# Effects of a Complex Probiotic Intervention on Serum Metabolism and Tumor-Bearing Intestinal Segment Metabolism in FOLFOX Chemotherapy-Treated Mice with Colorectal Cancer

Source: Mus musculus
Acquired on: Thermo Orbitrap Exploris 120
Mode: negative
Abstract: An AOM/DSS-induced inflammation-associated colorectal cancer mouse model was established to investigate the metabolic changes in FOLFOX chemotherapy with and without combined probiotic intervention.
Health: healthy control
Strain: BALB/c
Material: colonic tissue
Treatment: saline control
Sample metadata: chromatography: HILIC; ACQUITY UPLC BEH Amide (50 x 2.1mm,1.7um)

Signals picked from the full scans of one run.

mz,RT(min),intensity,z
340.079,1.36,9.9e5,1
300.073,1.36,9.1e5,1
96.922,1.36,7.6e5,-
140.986,1.36,7.5e5,-
816.529,1.36,7.0e5,1
497.286,1.36,6.9e5,1
794.544,1.36,6.9e5,1
553.282,1.36,6.0e5,1
75.008,1.36,5.6e5,-
112.895,1.36,5.0e5,-
792.528,1.36,4.9e5,1
147.029,1.36,4.6e5,-
329.189,1.36,4.6e5,-
257.067,1.36,4.5e5,-
163.840,1.36,4.4e5,-
597.302,1.36,4.3e5,-
569.271,1.36,4.0e5,-
146.866,1.36,3.8e5,-
161.008,1.36,3.7e5,-
818.538,1.36,3.6e5,1
211.000,1.36,3.5e5,-
820.558,1.36,3.4e5,-
155.910,1.36,3.2e5,-
132.900,1.36,3.1e5,-
144.869,1.36,3.0e5,-
168.857,1.36,3.0e5,-
377.256,1.36,2.8e5,-
196.010,1.36,2.7e5,-
266.043,1.36,2.6e5,-
137.891,1.36,2.5e5,-
295.111,1.36,2.4e5,-
157.908,1.36,2.4e5,-
164.839,1.36,2.2e5,-
842.543,1.36,2.1e5,-
768.530,1.36,2.0e5,-
750.542,1.36,1.8e5,-
162.842,1.36,1.8e5,-
282.085,1.36,1.8e5,-
367.211,1.36,1.6e5,-
494.287,1.36,1.6e5,-
261.054,1.36,1.5e5,-
182.834,1.36,1.5e5,-
167.834,1.36,1.5e5,-
184.831,1.36,1.5e5,-
495.271,1.36,1.4e5,-
244.022,1.36,1.3e5,-
766.540,1.36,1.3e5,-
193.024,1.36,1.3e5,-
324.073,1.36,1.2e5,-
105.019,1.36,1.1e5,-
245.005,1.36,1.1e5,-
117.019,1.37,1.4e6,-
286.924,1.37,1.0e6,-
182.929,1.37,7.2e5,-
304.895,1.37,7.0e5,-
154.036,1.37,6.8e5,-
190.035,1.37,6.8e5,-
302.898,1.37,6.6e5,-
329.084,1.37,6.6e5,-
135.970,1.37,6.2e5,-
183.015,1.37,5.5e5,-
205.028,1.37,4.8e5,-
844.558,1.37,4.4e5,1
266.921,1.37,4.1e5,-
150.886,1.37,4.0e5,-
250.948,1.37,3.9e5,-
276.028,1.37,3.8e5,-
152.883,1.37,3.4e5,-
722.511,1.37,3.3e5,1
290.918,1.37,3.3e5,-
748.526,1.37,3.2e5,1
180.016,1.37,3.1e5,-
821.563,1.37,3.0e5,1
96.969,1.37,3.0e5,-
184.926,1.37,2.8e5,-
166.860,1.37,2.8e5,-
552.271,1.37,2.7e5,-
296.053,1.37,2.4e5,-
226.984,1.37,2.1e5,-
474.261,1.37,1.8e5,-
218.081,1.37,1.8e5,-
138.970,1.37,1.8e5,-
766.512,1.37,1.6e5,-
201.034,1.37,1.6e5,-
840.529,1.37,1.6e5,-
477.260,1.37,1.4e5,-
200.014,1.37,1.3e5,-
586.326,1.37,1.3e5,-
297.073,1.37,1.2e5,-
154.880,1.37,1.1e5,-
772.526,1.37,1.1e5,-
416.227,1.38,7.3e5,1
160.040,1.38,6.4e5,-
528.271,1.38,5.9e5,1
137.035,1.38,5.6e5,-
199.037,1.38,4.7e5,-
253.092,1.38,4.7e5,-
166.013,1.38,4.3e5,-
248.034,1.38,3.3e5,-
171.888,1.38,3.1e5,-
177.905,1.38,2.7e5,-
315.001,1.38,2.5e5,-
746.510,1.38,2.3e5,-
222.040,1.38,2.3e5,-
153.981,1.38,2.2e5,-
251.015,1.38,1.8e5,-
329.917,1.38,1.7e5,-
441.239,1.38,1.7e5,-
313.943,1.38,1.6e5,-
326.109,1.38,1.6e5,-
195.876,1.38,1.4e5,-
195.945,1.38,1.4e5,-
161.913,1.38,1.3e5,-
222.963,1.38,1.3e5,-
411.190,1.38,1.3e5,-
581.308,1.38,1.2e5,-
115.998,1.38,1.2e5,-
209.853,1.38,1.1e5,-
315.940,1.38,1.1e5,-
135.920,1.39,1.1e6,-
135.894,1.39,6.7e5,-
588.215,1.39,6.6e5,1
144.030,1.39,3.8e5,-
114.019,1.39,3.5e5,-
115.003,1.39,3.1e5,-
112.015,1.39,1.8e5,-
114.934,1.39,1.1e5,-
137.024,1.40,1.1e6,-
572.241,1.40,9.2e5,1
121.944,1.40,9.1e5,-
130.014,1.40,7.8e5,-
599.260,1.40,4.4e5,-
615.234,1.40,3.9e5,-
156.004,1.40,3.8e5,-
206.081,1.40,3.0e5,-
192.989,1.40,2.8e5,-
324.038,1.40,2.7e5,-
339.057,1.40,2.1e5,-
179.902,1.40,1.5e5,-
847.577,1.40,1.2e5,-
100.004,1.41,1.0e6,-
512.267,1.41,6.1e5,1
137.917,1.41,3.9e5,-
189.112,1.41,3.4e5,-
118.969,1.41,2.0e5,-
871.579,1.41,1.5e5,-
205.035,1.41,1.1e5,-
251.077,1.43,6.3e5,-
432.222,1.43,5.4e5,-
843.548,1.43,2.8e5,-
207.952,1.43,2.6e5,-
305.047,1.43,2.0e5,-
242.052,1.43,1.5e5,-
204.924,1.43,1.3e5,-
287.054,1.43,1.1e5,-
327.767,1.43,1.1e5,-
471.240,1.44,7.9e5,1
132.946,1.44,1.8e5,-
268.030,1.44,1.8e5,-
193.879,1.44,1.8e5,-
278.029,1.44,1.4e5,-
226.017,1.44,1.4e5,-
506.287,1.44,1.2e5,-
238.010,1.44,1.2e5,-
762.505,1.44,1.2e5,-
267.232,1.44,1.1e5,-
217.033,1.44,1.0e5,-
261.133,1.45,8.8e5,1
165.019,1.45,7.3e5,-
94.980,1.45,5.1e5,-
325.183,1.45,4.2e5,1
98.020,1.45,4.0e5,-
294.008,1.45,2.5e5,-
309.206,1.45,1.9e5,-
254.032,1.45,1.8e5,-
393.194,1.45,1.7e5,-
551.267,1.45,1.4e5,-
307.263,1.45,1.2e5,-
225.007,1.45,1.2e5,-
267.080,1.45,1.1e5,-
116.972,1.46,5.3e5,-
121.029,1.46,2.8e5,-
840.574,1.46,1.3e5,-
220.064,1.47,8.8e5,-
98.027,1.47,8.2e5,-
97.004,1.47,5.1e5,-
98.029,1.47,3.4e5,-
320.029,1.47,1.8e5,-
314.054,1.47,1.7e5,-
391.284,1.47,1.6e5,-
98.032,1.47,1.4e5,-
282.967,1.48,1.5e6,1
193.013,1.48,1.4e6,-
164.021,1.48,1.4e6,-
300.038,1.48,1.0e6,1
259.042,1.48,9.7e5,-
220.031,1.48,5.9e5,-
114.030,1.48,4.5e5,-
195.010,1.48,4.5e5,-
129.055,1.48,3.8e5,-
188.035,1.48,3.5e5,-
367.944,1.48,3.3e5,-
340.926,1.48,3.2e5,-
345.963,1.48,2.6e5,-
214.995,1.48,2.5e5,-
158.033,1.48,2.4e5,-
329.988,1.48,2.1e5,-
140.009,1.48,2.0e5,-
351.970,1.48,1.9e5,-
324.952,1.48,1.8e5,-
82.954,1.48,1.8e5,-
278.050,1.48,1.3e5,-
256.068,1.48,1.3e5,-
403.055,1.48,1.2e5,-
342.922,1.48,1.2e5,-
237.054,1.49,4.8e5,-
117.928,1.49,2.4e5,-
337.127,1.49,1.9e5,-
197.012,1.49,1.7e5,-
383.918,1.49,1.6e5,-
283.254,1.49,1.3e5,-
500.267,1.49,1.2e5,-
234.062,1.49,1.2e5,-
197.043,1.49,1.2e5,-
281.024,1.49,1.2e5,-
98.028,1.50,4.9e5,-
98.021,1.50,4.6e5,-
301.129,1.50,2.7e5,-
192.066,1.50,2.2e5,-
279.147,1.50,2.0e5,-
160.935,1.50,1.9e5,-
317.103,1.50,1.4e5,-
230.968,1.50,1.2e5,-
328.148,1.50,1.2e5,-
322.115,1.51,1.3e6,2
211.946,1.51,3.7e5,-
390.201,1.51,1.2e5,-
98.049,1.51,1.1e5,-
162.939,1.53,8.7e5,-
155.983,1.53,4.3e5,-
315.123,1.53,4.0e5,-
162.041,1.53,3.9e5,-
371.242,1.53,3.1e5,-
101.034,1.53,2.7e5,-
99.021,1.53,2.7e5,-
171.957,1.53,1.8e5,-
157.980,1.53,1.6e5,-
572.312,1.53,1.5e5,-
434.238,1.53,1.2e5,-
457.225,1.54,7.4e5,1
198.907,1.54,2.8e5,-
225.926,1.54,2.7e5,-
354.785,1.54,1.1e5,-
240.035,1.55,3.5e5,-
185.038,1.55,3.4e5,-
224.048,1.55,3.0e5,-
242.996,1.55,2.9e5,-
305.054,1.55,2.6e5,-
332.072,1.55,2.3e5,-
197.056,1.55,2.1e5,-
230.024,1.55,2.0e5,-
295.061,1.55,1.6e5,-
221.066,1.55,1.4e5,-
167.033,1.55,1.3e5,-
281.082,1.55,1.3e5,-
107.050,1.55,1.3e5,-
323.113,1.55,1.3e5,-
374.174,1.56,3.8e5,-
263.139,1.56,3.4e5,-
257.042,1.56,3.0e5,-
191.078,1.56,2.6e5,-
289.066,1.56,2.3e5,-
160.993,1.56,2.2e5,-
224.961,1.57,1.5e6,-
102.031,1.57,1.3e6,-
141.980,1.57,8.3e5,-
240.935,1.57,6.3e5,-
197.942,1.57,4.9e5,-
437.169,1.57,4.7e5,1
410.150,1.57,4.6e5,-
302.957,1.57,4.0e5,-
318.931,1.57,3.1e5,-
219.038,1.57,2.7e5,-
213.916,1.57,2.5e5,-
539.343,1.57,1.9e5,-
285.170,1.57,1.8e5,-
412.147,1.57,1.7e5,-
519.185,1.57,1.6e5,-
192.033,1.57,1.6e5,-
199.939,1.57,1.5e5,-
239.076,1.57,1.1e5,-
506.310,1.58,8.6e5,1
180.027,1.58,6.5e5,-
543.317,1.58,4.9e5,1
261.126,1.58,3.9e5,-
187.051,1.58,2.6e5,-
276.071,1.58,2.4e5,-
517.188,1.58,1.8e5,-
816.573,1.58,1.6e5,-
261.043,1.58,1.5e5,-
476.311,1.58,1.3e5,-
508.230,1.58,1.2e5,-
950.646,1.58,1.2e5,-
528.292,1.58,1.1e5,-
434.302,1.58,1.0e5,-
503.266,1.59,1.1e6,1
465.237,1.59,5.2e5,1
511.321,1.59,4.3e5,1
489.281,1.59,3.9e5,1
481.211,1.59,3.2e5,1
505.254,1.59,2.3e5,-
585.326,1.59,2.3e5,-
492.255,1.59,2.1e5,-
334.086,1.59,1.6e5,-
815.566,1.59,1.3e5,-
343.211,1.59,1.2e5,-
182.075,1.60,8.2e5,-
223.075,1.60,6.6e5,-
178.050,1.60,4.3e5,-
219.058,1.60,4.1e5,-
591.367,1.60,3.7e5,-
290.051,1.60,3.0e5,-
131.034,1.60,2.3e5,-
458.347,1.60,2.0e5,-
524.317,1.60,1.9e5,-
284.061,1.60,1.4e5,-
243.027,1.60,1.3e5,-
143.071,1.60,1.1e5,-
184.097,1.60,1.1e5,-
869.672,1.61,9.0e5,1
241.040,1.61,6.3e5,-
874.661,1.61,5.7e5,1
268.059,1.61,5.3e5,-
103.039,1.61,4.6e5,-
265.084,1.61,3.5e5,-
188.092,1.61,3.3e5,-
257.014,1.61,2.8e5,-
284.033,1.61,2.5e5,-
139.092,1.61,2.3e5,-
180.033,1.61,2.2e5,-
375.108,1.61,2.1e5,-
243.037,1.61,2.1e5,-
304.094,1.61,2.0e5,-
450.298,1.61,1.8e5,-
202.053,1.61,1.5e5,-
213.087,1.61,1.5e5,-
221.055,1.61,1.4e5,-
215.032,1.61,1.1e5,-
845.628,1.62,9.5e5,1
872.648,1.62,8.8e5,1
847.639,1.62,7.7e5,1
871.688,1.62,6.1e5,1
176.038,1.62,3.6e5,-
867.657,1.62,2.5e5,1
843.611,1.62,2.3e5,-
194.056,1.62,1.8e5,-
870.630,1.62,1.8e5,1
138.016,1.62,1.5e5,-
206.020,1.62,1.4e5,-
259.011,1.62,1.3e5,-
294.077,1.62,1.2e5,-
739.550,1.64,3.3e5,1
843.657,1.64,2.9e5,1
403.083,1.64,2.9e5,-
764.598,1.64,2.8e5,-
172.097,1.64,2.4e5,-
256.012,1.64,2.1e5,-
294.048,1.64,2.1e5,-
446.181,1.64,1.7e5,-
393.193,1.64,1.7e5,-
87.045,1.64,1.5e5,-
321.067,1.64,1.4e5,-
188.012,1.64,1.2e5,-
248.079,1.64,1.2e5,-
273.006,1.65,9.0e5,1
142.025,1.65,4.8e5,-
201.034,1.65,4.3e5,-
333.111,1.65,4.2e5,-
844.615,1.65,2.7e5,-
283.190,1.65,2.7e5,-
192.958,1.65,2.7e5,-
396.106,1.65,2.2e5,-
323.072,1.65,2.2e5,-
176.980,1.65,1.7e5,-
113.024,1.65,1.3e5,-
117.055,1.66,1.5e6,-
199.037,1.66,1.2e6,-
818.599,1.66,5.6e5,1
285.206,1.66,4.0e5,-
208.061,1.66,2.9e5,-
163.061,1.66,2.5e5,-
817.596,1.66,1.5e5,-
354.038,1.66,1.4e5,-
329.247,1.66,1.1e5,-
815.626,1.67,5.0e5,1
227.201,1.67,4.0e5,-
397.993,1.67,2.7e5,-
219.977,1.67,2.7e5,-
346.054,1.67,2.2e5,-
399.020,1.67,1.7e5,-
